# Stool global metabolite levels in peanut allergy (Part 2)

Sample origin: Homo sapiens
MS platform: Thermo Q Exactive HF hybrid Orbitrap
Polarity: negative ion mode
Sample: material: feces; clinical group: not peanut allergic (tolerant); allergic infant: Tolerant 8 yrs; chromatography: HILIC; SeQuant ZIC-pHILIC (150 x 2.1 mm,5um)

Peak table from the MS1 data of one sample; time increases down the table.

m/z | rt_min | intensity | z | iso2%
178.0868 | 3.47 | 2.4e5 | - | -
435.3113 | 3.47 | 2.4e5 | - | -
195.0328 | 3.47 | 2.4e5 | - | -
218.1414 | 3.47 | 2.0e5 | - | -
256.6697 | 3.47 | 2.0e5 | - | -
217.1335 | 3.47 | 1.9e5 | - | -
188.1125 | 3.47 | 1.9e5 | - | -
209.1180 | 3.47 | 1.7e5 | - | -
349.1768 | 3.47 | 1.6e5 | - | -
369.2280 | 3.47 | 1.6e5 | - | -
86.3681 | 3.47 | 1.2e5 | - | -
77.9490 | 3.47 | 9.8e4 | - | -
240.1364 | 3.47 | 9.4e4 | - | -
180.0662 | 3.47 | 8.1e4 | - | -
242.1518 | 3.51 | 2.5e5 | - | -
539.3588 | 3.51 | 2.2e5 | - | -
214.6090 | 3.51 | 2.2e5 | - | -
317.1968 | 3.51 | 1.8e5 | - | -
141.0911 | 3.51 | 1.8e5 | - | -
469.3170 | 3.51 | 1.4e5 | - | -
206.1227 | 3.51 | 1.4e5 | - | -
107.8875 | 3.51 | 1.3e5 | - | -
264.1655 | 3.51 | 7.4e4 | - | -
152.0709 | 3.51 | 7.1e4 | - | -
277.1733 | 3.51 | 6.1e4 | - | -
477.2852 | 3.51 | 4.6e4 | - | -
657.3141 | 3.54 | 2.5e5 | - | -
162.0968 | 3.54 | 2.5e5 | - | -
176.1124 | 3.54 | 2.4e5 | - | -
221.0828 | 3.54 | 2.4e5 | - | -
321.1633 | 3.54 | 2.3e5 | - | -
319.2125 | 3.54 | 2.3e5 | - | -
253.1445 | 3.54 | 2.3e5 | - | -
639.3032 | 3.54 | 2.2e5 | - | -
268.1679 | 3.54 | 2.2e5 | - | -
491.2277 | 3.54 | 2.1e5 | - | -
397.2593 | 3.54 | 2.0e5 | - | -
226.1081 | 3.54 | 2.0e5 | - | -
310.1420 | 3.54 | 2.0e5 | - | -
467.3370 | 3.54 | 2.0e5 | - | -
